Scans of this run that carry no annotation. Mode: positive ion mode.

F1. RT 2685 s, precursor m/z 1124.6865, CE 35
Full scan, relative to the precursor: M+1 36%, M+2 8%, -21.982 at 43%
994.5380 | 7
995.6622 | 8
1037.6324 | 4
1038.6340 | 4
1065.6609 | 96
1066.5985 | 100
1095.6343 | 3
1096.7222 | 3
1105.6718 | 21
1106.6924 | 26

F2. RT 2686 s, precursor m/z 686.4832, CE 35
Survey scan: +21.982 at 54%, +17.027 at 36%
317.0907 | 19
334.2249 | 14
355.0243 | 36
394.1688 | 20
413.3341 | 56
443.2972 | 27
447.7352 | 24
473.1707 | 17
506.1058 | 36
569.6986 | 34
574.5563 | 100
585.3333 | 16
588.8034 | 19
601.6216 | 16
624.3362 | 13
627.5948 | 34
649.3912 | 17
667.8037 | 40

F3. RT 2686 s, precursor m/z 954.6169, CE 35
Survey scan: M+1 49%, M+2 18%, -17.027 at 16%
353.4019 | 6
355.2206 | 4
358.1676 | 11
437.2991 | 5
475.5734 | 4
515.8511 | 4
584.2968 | 7
595.0929 | 9
611.4539 | 7
613.4484 | 100
629.4481 | 6
630.8026 | 6
646.6600 | 12
659.5208 | 6
675.3719 | 4
677.3752 | 7
695.4668 | 7
696.1536 | 12
724.5985 | 5
732.0969 | 6
757.2640 | 7
774.5364 | 24
775.1469 | 6
789.4249 | 51
806.2108 | 8
807.2440 | 35
824.7125 | 37
825.4158 | 91
842.0021 | 12
843.0984 | 6
868.4471 | 8
876.6627 | 8
879.6326 | 19
918.5113 | 15
935.7231 | 19
936.4090 | 70

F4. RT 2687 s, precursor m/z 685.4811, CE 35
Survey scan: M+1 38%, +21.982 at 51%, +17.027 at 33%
211.1027 | 19
247.0747 | 22
254.1232 | 4
313.2380 | 6
317.2975 | 89
348.2546 | 17
349.4302 | 23
409.4497 | 12
415.1416 | 10
429.4713 | 9
441.3626 | 5
462.9681 | 5
480.3580 | 16
523.5606 | 24
573.4508 | 100
587.4161 | 83
590.5236 | 15
605.7032 | 44
606.7112 | 7
607.7126 | 19
612.9778 | 7
625.1707 | 14
627.4326 | 14
657.2784 | 22
666.0414 | 15
666.9729 | 40
667.9241 | 40

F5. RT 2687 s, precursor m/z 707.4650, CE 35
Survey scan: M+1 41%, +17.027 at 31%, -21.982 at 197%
363.1924 | 4
497.3608 | 4
521.4665 | 4
539.6658 | 4
573.4568 | 5
577.4317 | 3
595.4437 | 100
609.3742 | 4
613.6337 | 4
671.5800 | 5

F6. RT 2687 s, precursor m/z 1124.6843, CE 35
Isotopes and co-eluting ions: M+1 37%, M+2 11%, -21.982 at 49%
994.5425 | 7
995.6321 | 6
1037.6997 | 3
1038.6680 | 3
1065.6476 | 100
1066.6281 | 83
1105.7063 | 21
1106.6477 | 22

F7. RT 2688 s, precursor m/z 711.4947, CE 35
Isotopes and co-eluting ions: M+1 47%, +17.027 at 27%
233.1446 | 3
347.2557 | 4
375.1943 | 3
394.2408 | 8
433.2933 | 5
457.0549 | 3
570.2353 | 3
589.8313 | 4
598.7480 | 25
599.5691 | 100
613.6195 | 3
655.6516 | 4
665.5119 | 11
692.5917 | 6
693.6805 | 5

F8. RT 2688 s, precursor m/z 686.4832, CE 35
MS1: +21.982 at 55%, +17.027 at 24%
291.2663 | 16
314.2833 | 34
387.2784 | 9
392.3693 | 4
429.0944 | 13
430.2853 | 4
431.9973 | 24
474.1110 | 20
477.3996 | 4
516.5110 | 16
540.1339 | 8
556.5407 | 9
567.2391 | 10
568.1336 | 19
570.1732 | 8
574.4933 | 100
588.5429 | 9
594.7384 | 13
601.7980 | 25
617.6366 | 11
626.3093 | 10
643.2676 | 5
668.1012 | 32
668.7913 | 36
669.4340 | 21

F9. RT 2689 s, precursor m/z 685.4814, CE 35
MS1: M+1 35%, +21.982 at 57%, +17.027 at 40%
215.1144 | 5
262.2912 | 8
301.0298 | 5
315.3691 | 6
373.3050 | 7
394.4642 | 9
397.4713 | 12
421.2281 | 5
525.2159 | 16
573.5807 | 100
587.3395 | 40
605.1812 | 11
625.3850 | 32
627.2626 | 8
639.3961 | 10
641.5284 | 7
653.2380 | 20
666.3335 | 3
667.4466 | 56
669.7398 | 33

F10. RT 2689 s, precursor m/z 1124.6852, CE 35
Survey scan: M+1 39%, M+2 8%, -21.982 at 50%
994.5522 | 6
995.5857 | 7
1038.6237 | 4
1065.6927 | 87
1066.6572 | 100
1096.5823 | 4
1105.6833 | 20
1106.6169 | 25

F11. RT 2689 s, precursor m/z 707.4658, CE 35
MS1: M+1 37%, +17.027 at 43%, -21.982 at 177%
521.4181 | 3
595.4872 | 100

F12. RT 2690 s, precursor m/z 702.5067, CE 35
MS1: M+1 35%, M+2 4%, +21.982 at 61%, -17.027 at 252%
256.0589 | 35
327.3149 | 27
351.3370 | 26
530.4504 | 19
604.1117 | 39
618.6269 | 76
658.4756 | 52
684.5150 | 100
685.3406 | 40

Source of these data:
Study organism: Brassica oleracea var. capitata
Mass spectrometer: LTQ-FT (Thermo Fisher Scientific)
Sample: cultivar: Hatukoi; tissue: leaf; organism: Brassica oleracea var. capitata
Dataset: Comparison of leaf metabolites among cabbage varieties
